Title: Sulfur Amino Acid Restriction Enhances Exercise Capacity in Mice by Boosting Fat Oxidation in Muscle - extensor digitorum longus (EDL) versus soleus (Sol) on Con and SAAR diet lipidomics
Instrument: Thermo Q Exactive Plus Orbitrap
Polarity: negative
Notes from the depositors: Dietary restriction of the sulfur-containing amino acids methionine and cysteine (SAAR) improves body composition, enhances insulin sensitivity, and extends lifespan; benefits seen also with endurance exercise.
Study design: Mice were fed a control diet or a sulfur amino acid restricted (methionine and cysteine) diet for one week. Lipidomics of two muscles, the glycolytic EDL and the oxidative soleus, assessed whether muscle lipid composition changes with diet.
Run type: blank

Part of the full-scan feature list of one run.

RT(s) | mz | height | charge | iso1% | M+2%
704 | 864.444 | 1.7e4 | - | - | -
704 | 456.015 | 1.6e4 | - | - | -
704 | 313.175 | 1.6e4 | - | - | -
704 | 234.872 | 1.4e4 | - | - | -
704 | 203.905 | 1.2e4 | - | - | -
705 | 565.520 | 3.6e4 | - | - | -
705 | 337.311 | 2.0e4 | - | - | -
705 | 213.883 | 1.7e4 | - | - | -
705 | 343.827 | 1.7e4 | - | - | -
706 | 357.880 | 3.1e4 | - | - | -
706 | 760.281 | 2.4e4 | - | - | -
706 | 755.653 | 1.5e4 | - | - | -
708 | 763.261 | 1.6e4 | - | - | -
708 | 512.289 | 1.3e4 | - | - | -
709 | 255.160 | 2.1e4 | - | - | -
709 | 383.168 | 1.9e4 | - | - | -
709 | 401.303 | 1.8e4 | - | - | -
709 | 261.775 | 1.7e4 | - | - | -
709 | 734.940 | 1.6e4 | - | - | -
709 | 319.879 | 1.4e4 | - | - | -
711 | 288.877 | 2.0e4 | - | - | -
711 | 553.448 | 1.8e4 | - | - | -
711 | 271.155 | 1.7e4 | - | - | -
711 | 343.176 | 1.5e4 | - | - | -
711 | 511.437 | 1.3e4 | - | - | -
712 | 255.362 | 3.8e4 | - | - | -
712 | 481.426 | 2.9e4 | - | - | -
712 | 563.505 | 2.7e4 | - | - | -
712 | 654.303 | 2.1e4 | - | - | -
712 | 269.103 | 2.1e4 | - | - | -
712 | 225.186 | 2.0e4 | - | - | -
712 | 389.182 | 2.0e4 | - | - | -
712 | 255.953 | 1.7e4 | - | - | -
712 | 665.357 | 1.7e4 | - | - | -
712 | 200.806 | 1.6e4 | - | - | -
712 | 863.066 | 1.4e4 | - | - | -
714 | 704.560 | 2.8e4 | - | - | -
714 | 353.216 | 2.2e4 | - | - | -
714 | 381.338 | 2.1e4 | - | - | -
714 | 453.395 | 1.5e4 | - | - | -
714 | 243.197 | 1.3e4 | - | - | -
715 | 491.318 | 4.4e4 | - | - | -
715 | 701.585 | 3.5e4 | - | - | -
715 | 711.009 | 2.8e4 | - | - | -
715 | 397.369 | 2.6e4 | - | - | -
715 | 675.990 | 2.2e4 | - | - | -
715 | 297.171 | 2.2e4 | - | - | -
715 | 358.946 | 2.2e4 | - | - | -
715 | 309.102 | 2.1e4 | - | - | -
715 | 347.171 | 1.9e4 | - | - | -
715 | 659.550 | 1.8e4 | - | - | -
715 | 313.192 | 1.7e4 | - | - | -
715 | 663.970 | 1.7e4 | - | - | -
715 | 679.589 | 1.6e4 | - | - | -
715 | 307.157 | 1.6e4 | - | - | -
715 | 773.641 | 1.5e4 | - | - | -
716 | 523.473 | 3.2e4 | - | - | -
716 | 439.380 | 2.7e4 | - | - | -
716 | 427.307 | 1.8e4 | - | - | -
716 | 684.598 | 1.8e4 | - | - | -
716 | 244.976 | 1.7e4 | - | - | -
716 | 253.108 | 1.6e4 | - | - | -
716 | 444.910 | 1.4e4 | - | - | -
716 | 501.206 | 1.3e4 | - | - | -
718 | 255.106 | 2.9e4 | - | - | -
718 | 349.242 | 2.5e4 | - | - | -
718 | 607.531 | 1.9e4 | - | - | -
718 | 263.165 | 1.7e4 | - | - | -
718 | 301.166 | 1.6e4 | - | - | -
718 | 275.150 | 1.6e4 | - | - | -
718 | 290.874 | 1.6e4 | - | - | -
718 | 203.799 | 1.5e4 | - | - | -
718 | 290.969 | 1.5e4 | - | - | -
721 | 379.083 | 2.7e4 | - | - | -
721 | 523.331 | 2.1e4 | - | - | -
721 | 331.140 | 1.9e4 | - | - | -
721 | 816.565 | 1.8e4 | - | - | -
721 | 257.687 | 1.6e4 | - | - | -
722 | 611.277 | 3.6e4 | - | - | -
722 | 453.205 | 2.9e4 | - | - | -
722 | 353.306 | 2.5e4 | - | - | -
722 | 794.631 | 2.5e4 | - | - | -
722 | 301.130 | 2.4e4 | - | - | -
722 | 327.191 | 2.1e4 | - | - | -
722 | 241.072 | 2.0e4 | - | - | -
723 | 383.190 | 5.2e4 | - | - | -
723 | 493.463 | 5.0e4 | - | - | -
723 | 459.227 | 4.0e4 | - | - | -
723 | 457.227 | 3.4e4 | - | - | -
723 | 267.197 | 3.0e4 | - | - | -
723 | 235.134 | 2.9e4 | - | - | -
723 | 815.604 | 2.7e4 | - | - | -
723 | 387.203 | 2.5e4 | - | - | -
725 | 512.245 | 5.6e4 | - | - | -
725 | 461.145 | 3.8e4 | - | - | -
725 | 289.993 | 3.1e4 | - | - | -
725 | 277.145 | 3.1e4 | - | - | -
725 | 474.286 | 3.0e4 | - | - | -
725 | 505.229 | 3.0e4 | - | - | -
725 | 789.634 | 3.0e4 | - | - | -
725 | 245.984 | 2.9e4 | - | - | -
725 | 327.145 | 2.8e4 | - | - | -
725 | 441.251 | 2.8e4 | - | - | -
725 | 713.585 | 2.7e4 | - | - | -
725 | 351.252 | 2.6e4 | - | - | -
725 | 259.823 | 2.4e4 | - | - | -
725 | 299.113 | 2.1e4 | - | - | -
726 | 671.522 | 6.0e4 | - | - | -
726 | 894.206 | 5.8e4 | 1 | 70 | -
726 | 463.346 | 5.0e4 | - | - | -
726 | 223.886 | 4.9e4 | - | - | -
726 | 609.547 | 4.8e4 | - | - | -
726 | 581.515 | 4.3e4 | - | - | -
726 | 760.287 | 3.2e4 | - | - | -
726 | 539.505 | 3.2e4 | - | - | -
726 | 341.161 | 2.9e4 | - | - | -
726 | 458.145 | 2.9e4 | - | - | -
726 | 253.145 | 2.9e4 | - | - | -
726 | 459.144 | 2.5e4 | - | - | -
726 | 341.233 | 1.7e4 | - | - | -
726 | 546.164 | 1.6e4 | - | - | -
726 | 401.218 | 1.3e4 | - | - | -
728 | 442.110 | 5.2e4 | - | - | -
728 | 215.129 | 4.5e4 | - | - | -
728 | 579.535 | 3.9e4 | - | - | -
728 | 758.947 | 3.8e4 | - | - | -
728 | 388.156 | 3.2e4 | - | - | -
728 | 665.966 | 2.8e4 | - | - | -
728 | 357.156 | 2.8e4 | - | - | -
728 | 431.228 | 2.7e4 | - | - | -
728 | 239.202 | 2.6e4 | - | - | -
729 | 362.906 | 4.0e4 | - | - | -
729 | 333.280 | 3.3e4 | - | - | -
729 | 509.494 | 3.0e4 | - | - | -
729 | 379.156 | 2.6e4 | - | - | -
729 | 621.547 | 1.9e4 | - | - | -
729 | 507.354 | 1.9e4 | - | - | -
729 | 402.163 | 1.7e4 | - | - | -
731 | 340.924 | 5.6e4 | - | - | -
731 | 201.077 | 2.4e4 | - | - | -
731 | 313.130 | 2.4e4 | - | - | -
731 | 997.764 | 2.4e4 | - | - | -
731 | 333.155 | 2.2e4 | - | - | -
731 | 369.128 | 2.1e4 | - | - | -
732 | 635.452 | 2.7e4 | - | - | -
732 | 339.269 | 2.0e4 | - | - | -
732 | 215.165 | 1.9e4 | - | - | -
732 | 461.239 | 1.7e4 | - | - | -
733 | 681.393 | 4.1e4 | - | - | -
733 | 681.616 | 3.3e4 | - | - | -
733 | 749.601 | 2.7e4 | - | - | -
733 | 316.880 | 2.0e4 | - | - | -
735 | 701.334 | 1.9e4 | - | - | -
735 | 427.307 | 1.4e4 | - | - | -
736 | 255.365 | 3.4e4 | - | - | -
736 | 277.181 | 2.3e4 | - | - | -
736 | 587.266 | 2.1e4 | - | - | -
736 | 271.155 | 1.8e4 | - | - | -
738 | 758.958 | 3.1e4 | - | - | -
738 | 495.442 | 2.4e4 | - | - | -
738 | 341.830 | 2.2e4 | - | - | -
738 | 651.557 | 2.0e4 | - | - | -
738 | 313.174 | 1.9e4 | - | - | -
739 | 939.849 | 4.6e4 | 1 | 74 | -
739 | 967.755 | 3.8e4 | - | - | -
739 | 655.577 | 3.5e4 | 1 | 54 | -
739 | 717.954 | 2.4e4 | - | - | -
739 | 468.282 | 1.9e4 | - | - | -
739 | 719.181 | 1.7e4 | - | - | -
741 | 818.419 | 3.7e4 | - | - | -
741 | 911.817 | 3.6e4 | - | - | -
741 | 691.963 | 3.4e4 | - | - | -
741 | 235.098 | 2.7e4 | - | - | -
741 | 714.983 | 2.7e4 | - | - | -
741 | 578.524 | 2.5e4 | - | - | -
741 | 665.355 | 2.4e4 | - | - | -
741 | 995.787 | 2.4e4 | - | - | -
741 | 323.189 | 2.4e4 | - | - | -
741 | 816.420 | 2.3e4 | - | - | -
741 | 600.485 | 2.3e4 | - | - | -
741 | 422.928 | 2.1e4 | - | - | -
741 | 264.853 | 2.1e4 | - | - | -
741 | 773.641 | 2.1e4 | - | - | -
741 | 953.739 | 1.9e4 | - | - | -
741 | 255.692 | 1.8e4 | - | - | -
741 | 233.861 | 1.8e4 | - | - | -
742 | 662.354 | 4.0e4 | 1 | 46 | -
742 | 357.881 | 2.8e4 | - | - | -
742 | 413.155 | 2.7e4 | - | - | -
742 | 257.687 | 1.9e4 | - | - | -
742 | 740.590 | 1.8e4 | - | - | -
742 | 401.218 | 1.6e4 | - | - | -
743 | 981.770 | 3.3e4 | - | - | -
743 | 505.463 | 2.9e4 | - | - | -
743 | 566.128 | 2.6e4 | - | - | -
743 | 226.824 | 2.2e4 | - | - | -
745 | 670.317 | 4.9e4 | 1 | 44 | -
745 | 340.330 | 3.5e4 | - | - | -
745 | 225.799 | 1.8e4 | - | - | -
745 | 501.206 | 1.8e4 | - | - | -
